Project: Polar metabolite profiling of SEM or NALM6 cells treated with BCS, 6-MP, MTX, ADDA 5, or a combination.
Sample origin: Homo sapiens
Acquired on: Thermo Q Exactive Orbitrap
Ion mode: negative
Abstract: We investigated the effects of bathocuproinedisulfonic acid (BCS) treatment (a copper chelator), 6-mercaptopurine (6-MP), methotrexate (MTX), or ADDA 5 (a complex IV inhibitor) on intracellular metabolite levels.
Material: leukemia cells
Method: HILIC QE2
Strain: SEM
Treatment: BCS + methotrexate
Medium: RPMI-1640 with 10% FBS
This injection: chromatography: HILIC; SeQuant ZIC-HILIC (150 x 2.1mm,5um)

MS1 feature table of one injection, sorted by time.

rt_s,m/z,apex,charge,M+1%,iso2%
190,322.980,6.9e5,1,16,-
190,192.031,6.5e5,-,-,-
190,147.058,5.6e5,-,-,-
190,283.264,5.6e5,-,-,-
190,90.010,5.2e5,-,-,-
190,407.002,5.1e5,1,15,-
190,161.991,4.9e5,-,-,-
190,379.006,4.7e5,1,18,-
190,545.044,4.6e5,1,34,-
190,413.942,4.5e5,-,-,-
190,564.003,4.5e5,1,21,-
190,392.986,4.3e5,-,-,-
190,340.014,4.3e5,-,-,-
190,136.995,4.1e5,-,-,-
190,552.092,4.1e5,-,-,-
190,563.020,4.1e5,-,-,-
190,820.574,4.0e5,1,46,-
190,512.062,3.9e5,1,19,-
190,220.019,3.9e5,-,-,-
190,441.079,3.8e5,-,-,-
190,175.052,3.8e5,-,-,-
190,185.970,3.6e5,-,-,-
190,680.052,3.4e5,1,27,-
190,151.995,3.4e5,-,-,-
190,272.050,3.1e5,-,-,-
190,108.005,3.0e5,-,-,-
190,135.987,3.0e5,-,-,-
190,191.047,3.0e5,-,-,-
190,522.083,3.0e5,-,-,-
190,219.042,2.9e5,-,-,-
190,242.177,2.6e5,-,-,-
190,182.988,2.6e5,-,-,-
190,260.993,2.5e5,-,-,-
190,278.013,2.3e5,-,-,-
190,522.853,2.3e5,-,-,-
190,202.036,2.2e5,-,-,-
190,206.094,2.2e5,-,-,-
190,266.013,2.2e5,-,-,-
190,293.078,2.1e5,-,-,-
193,94.981,1.7e6,-,-,-
193,110.992,9.4e5,-,-,-
195,222.982,1.8e6,-,-,-
195,107.037,1.3e6,-,-,-
195,446.971,4.8e5,-,-,-
195,396.999,3.8e5,-,-,-
195,108.021,2.6e5,-,-,-
195,107.026,2.5e5,-,-,-
196,80.965,2.7e6,-,-,-
196,91.022,3.2e5,-,-,-
196,87.045,2.1e5,-,-,-
198,250.018,4.1e5,-,-,-
199,110.992,2.2e6,-,-,-
199,222.982,2.0e6,1,9,-
199,396.999,5.4e5,-,-,-
199,85.029,3.1e5,-,-,-
200,94.981,2.0e6,-,-,-
200,129.021,1.5e6,-,-,-
200,111.010,7.3e5,-,-,-
200,100.040,3.2e5,-,-,-
200,107.045,2.1e5,-,-,-
202,378.988,1.9e6,-,-,-
202,228.951,1.8e6,-,-,-
202,186.958,1.4e6,-,-,-
202,153.994,6.8e5,-,-,-
202,154.986,4.1e5,-,-,-
202,260.923,3.0e5,-,-,-
202,161.010,2.5e5,-,-,-
202,71.014,2.5e5,-,-,-
202,185.961,2.2e5,-,-,-
203,290.979,1.6e6,1,14,-
203,275.980,1.5e6,-,-,-
203,287.997,4.4e5,1,12,-
203,426.907,2.4e5,-,-,-
205,371.110,2.0e5,-,-,-
205,183.984,2.4e5,-,-,-
205,179.059,2.1e5,-,-,-
206,120.022,3.7e5,-,-,-
208,186.005,1.0e6,-,-,-
208,237.052,1.0e6,-,-,-
208,256.047,7.0e5,-,-,-
208,446.971,6.9e5,-,-,-
208,150.991,5.3e5,-,-,-
208,253.047,4.1e5,-,-,-
208,200.058,2.3e5,-,-,-
208,414.920,2.1e5,-,-,-
209,378.988,2.3e6,-,-,-
209,490.881,8.9e5,1,18,-
209,259.985,1.9e6,-,-,-
209,175.026,1.6e6,-,-,-
209,289.954,1.4e6,-,-,-
209,322.980,1.1e6,-,-,-
209,135.031,1.1e6,-,-,-
209,291.957,9.3e5,-,-,-
209,255.233,8.3e5,-,-,-
209,152.000,8.3e5,-,-,-
209,321.985,8.2e5,-,-,-
209,117.021,6.2e5,-,-,-
209,260.993,5.0e5,-,-,-
209,286.057,4.2e5,-,-,-
209,106.997,3.9e5,-,-,-
209,161.010,3.6e5,-,-,-
209,442.932,3.5e5,-,-,-
209,242.177,3.0e5,-,-,-
209,308.981,3.0e5,-,-,-
209,87.045,2.1e5,-,-,-
209,76.970,2.1e5,-,-,-
211,94.981,2.5e6,-,-,-
211,107.037,2.2e6,-,-,-
211,91.030,1.6e6,-,-,-
211,111.021,1.5e6,-,-,-
211,98.025,1.4e6,-,-,-
211,122.037,1.4e6,-,-,-
211,95.025,1.3e6,-,-,-
211,96.960,1.3e6,-,-,-
211,124.053,1.2e6,-,-,-
211,136.053,1.2e6,-,-,-
211,148.053,1.2e6,-,-,-
211,125.037,1.1e6,-,-,-
211,134.037,1.0e6,-,-,-
211,110.037,1.0e6,-,-,-
211,121.053,9.7e5,-,-,-
211,82.041,9.5e5,-,-,-
211,97.041,8.5e5,-,-,-
211,96.009,8.3e5,-,-,-
211,107.026,8.1e5,-,-,-
211,99.020,8.0e5,-,-,-
211,92.025,7.9e5,-,-,-
211,89.024,7.4e5,-,-,-
211,123.021,6.2e5,-,-,-
211,152.048,6.2e5,-,-,-
211,114.021,6.1e5,-,-,-
211,113.037,5.9e5,-,-,-
211,110.026,5.5e5,-,-,-
211,138.032,5.3e5,-,-,-
211,82.030,5.2e5,-,-,-
211,131.038,5.2e5,-,-,-
211,139.053,5.2e5,-,-,-
211,149.048,5.2e5,-,-,-
211,88.004,5.1e5,-,-,-
211,133.053,5.0e5,-,-,-
211,164.048,4.7e5,-,-,-
211,105.047,4.7e5,-,-,-
211,175.064,4.6e5,-,-,-
211,166.063,4.6e5,-,-,-
211,150.032,4.5e5,-,-,-
211,138.069,4.3e5,-,-,-
211,209.003,4.2e5,-,-,-
211,100.040,4.1e5,-,-,-
211,126.021,4.0e5,-,-,-
211,153.032,3.9e5,-,-,-
211,119.026,3.8e5,-,-,-
211,229.977,3.7e5,-,-,-
211,162.068,3.5e5,-,-,-
211,161.048,3.4e5,-,-,-
211,216.934,3.3e5,-,-,-
211,135.021,3.0e5,-,-,-
211,177.079,2.9e5,-,-,-
211,112.042,2.6e5,-,-,-
211,116.027,2.5e5,-,-,-
211,187.063,2.4e5,-,-,-
211,146.037,2.3e5,-,-,-
211,244.946,2.1e5,-,-,-
211,165.998,2.1e5,-,-,-
211,202.074,2.1e5,-,-,-
211,162.032,2.0e5,-,-,-
212,378.988,1.0e6,-,-,-
212,259.031,6.0e5,-,-,-
212,256.047,5.6e5,-,-,-
212,150.069,5.3e5,-,-,-
212,226.019,4.1e5,-,-,-
212,74.025,4.1e5,-,-,-
212,167.047,3.6e5,-,-,-
212,189.079,2.9e5,-,-,-
212,176.048,2.4e5,-,-,-
212,144.058,2.1e5,-,-,-
213,364.061,2.8e5,-,-,-
214,80.965,3.0e6,-,-,-
214,178.063,3.5e5,-,-,-
214,159.069,2.9e5,-,-,-
214,184.953,2.3e5,-,-,-
216,378.989,2.1e6,-,-,-
216,397.947,4.2e5,-,-,-
216,427.179,2.3e5,-,-,-
216,91.022,3.4e5,-,-,-
216,212.966,2.3e5,-,-,-
218,124.000,1.7e6,-,-,-
218,211.073,1.5e6,-,-,-
218,111.058,1.0e6,-,-,-
218,87.009,9.1e5,-,-,-
218,490.881,7.9e5,-,-,-
218,136.995,5.7e5,-,-,-
218,75.009,5.3e5,-,-,-
218,168.014,4.8e5,-,-,-
218,169.063,4.7e5,-,-,-
218,147.069,4.4e5,-,-,-
218,152.037,4.3e5,-,-,-
218,276.980,3.8e5,-,-,-
218,71.014,3.3e5,-,-,-
218,230.995,3.3e5,-,-,-
218,144.960,3.0e5,-,-,-
